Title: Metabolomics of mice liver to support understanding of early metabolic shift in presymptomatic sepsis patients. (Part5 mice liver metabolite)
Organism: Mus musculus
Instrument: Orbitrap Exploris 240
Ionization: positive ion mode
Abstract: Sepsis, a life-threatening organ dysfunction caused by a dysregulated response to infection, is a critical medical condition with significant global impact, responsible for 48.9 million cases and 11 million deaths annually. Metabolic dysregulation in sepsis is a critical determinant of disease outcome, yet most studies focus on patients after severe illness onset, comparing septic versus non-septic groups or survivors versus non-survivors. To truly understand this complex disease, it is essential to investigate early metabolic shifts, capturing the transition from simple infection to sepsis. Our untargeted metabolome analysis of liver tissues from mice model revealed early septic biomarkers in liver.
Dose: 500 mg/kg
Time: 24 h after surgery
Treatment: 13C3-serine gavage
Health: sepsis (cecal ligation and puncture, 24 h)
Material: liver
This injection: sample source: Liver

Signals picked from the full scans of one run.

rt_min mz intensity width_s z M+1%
1.39 175.988 1.0e5 5 - -
1.39 246.862 8.4e4 6 - -
1.40 85.028 1.0e6 3 - -
1.40 163.109 8.4e5 3 - -
1.40 129.066 3.0e5 4 - -
1.42 69.045 5.6e5 29 - -
1.42 119.959 1.9e5 68 - -
1.42 159.946 9.9e4 16 - -
1.42 146.937 9.2e4 5 - -
1.43 73.969 4.0e5 24 - -
1.43 235.092 1.2e5 3 - -
1.44 138.054 4.6e5 6 - -
1.44 304.161 2.8e5 3 - -
1.44 203.223 1.1e5 3 - -
1.45 114.091 3.8e5 13 1 7
1.45 278.128 1.2e5 3 - -
1.46 144.066 9.2e5 3 - -
1.46 222.097 6.6e5 5 1 13
1.46 161.092 2.9e5 3 - -
1.46 357.123 1.1e5 2 - -
1.47 215.995 6.2e5 3 - -
1.47 98.060 2.8e5 3 - -
1.47 231.134 1.9e5 3 - -
1.47 262.001 1.5e5 3 - -
1.47 260.993 9.0e4 3 - -
1.47 210.089 8.6e4 3 - -
1.48 175.071 3.8e5 3 - -
1.50 120.066 1.2e5 3 - -
1.51 168.065 9.3e5 3 1 14
1.51 173.042 6.1e5 3 1 7
1.51 260.053 3.2e5 3 - -
1.51 168.087 2.9e5 3 - -
1.51 465.169 1.7e5 3 - -
1.51 150.076 1.6e5 3 - -
1.51 132.066 1.0e5 6 - -
1.52 176.128 9.0e5 3 - -
1.53 192.123 1.6e5 3 - -
1.53 286.115 1.2e5 3 - -
1.53 224.113 1.0e5 3 - -
1.54 186.112 6.1e5 2 - -
1.54 345.078 4.1e5 2 - -
1.54 147.076 2.7e5 3 - -
1.54 163.940 2.3e5 3 - -
1.54 134.961 1.9e5 16 - -
1.54 232.002 1.1e5 3 - -
1.54 102.055 1.0e5 7 - -
1.55 143.082 9.3e5 3 - -
1.55 100.076 9.1e5 3 - -
1.55 162.076 6.8e5 3 - -
1.55 87.044 6.5e5 3 - -
1.55 246.181 6.3e5 3 - -
1.55 133.074 6.1e5 3 - -
1.55 162.956 5.6e5 3 - -
1.55 188.128 4.6e5 3 - -
1.55 191.103 3.6e5 3 - -
1.55 219.098 3.6e5 2 - -
1.55 157.061 3.3e5 2 - -
1.55 201.087 3.2e5 4 - -
1.55 317.193 3.0e5 2 - -
1.55 73.969 2.9e5 15 - -
1.55 249.108 2.8e5 2 - -
1.55 172.992 2.0e5 27 - -
1.55 405.198 1.9e5 2 - -
1.55 276.192 1.9e5 2 - -
1.55 362.167 1.7e5 2 - -
1.55 244.165 1.6e5 2 - -
1.55 276.119 1.4e5 2 - -
1.55 220.118 1.4e5 3 - -
1.55 158.081 1.3e5 3 - -
1.55 218.113 1.3e5 3 - -
1.55 90.971 1.3e5 180 - -
1.55 176.092 1.2e5 3 - -
1.55 97.028 1.2e5 3 - -
1.55 88.022 1.1e5 4 - -
1.55 72.961 1.1e5 14 - -
1.55 200.103 9.3e4 3 - -
1.55 148.060 9.3e4 3 - -
1.55 83.060 8.8e4 5 - -
1.57 120.102 7.8e5 4 - -
1.57 260.197 9.9e4 3 - -
1.58 102.091 3.4e5 3 - -
1.58 210.061 2.7e5 3 - -
1.58 292.103 1.8e5 3 - -
1.58 255.145 1.7e5 3 - -
1.58 169.097 1.3e5 5 - -
1.58 152.071 9.2e4 5 - -
1.59 114.066 2.1e5 7 - -
1.60 179.128 9.8e4 18 2 25
1.60 237.090 8.9e4 3 - -
1.61 132.102 8.4e5 3 1 6
1.61 292.018 3.2e5 4 1 8
1.61 277.103 2.7e5 4 1 9
1.61 521.106 2.6e5 3 1 16
1.61 252.078 1.5e5 3 - -
1.61 260.124 1.2e5 4 - -
1.61 231.094 1.2e5 3 - -
1.61 302.026 8.4e4 3 - -
1.62 259.092 1.7e5 4 - -
1.62 246.091 1.1e5 4 - -
1.63 144.066 5.0e5 4 - -
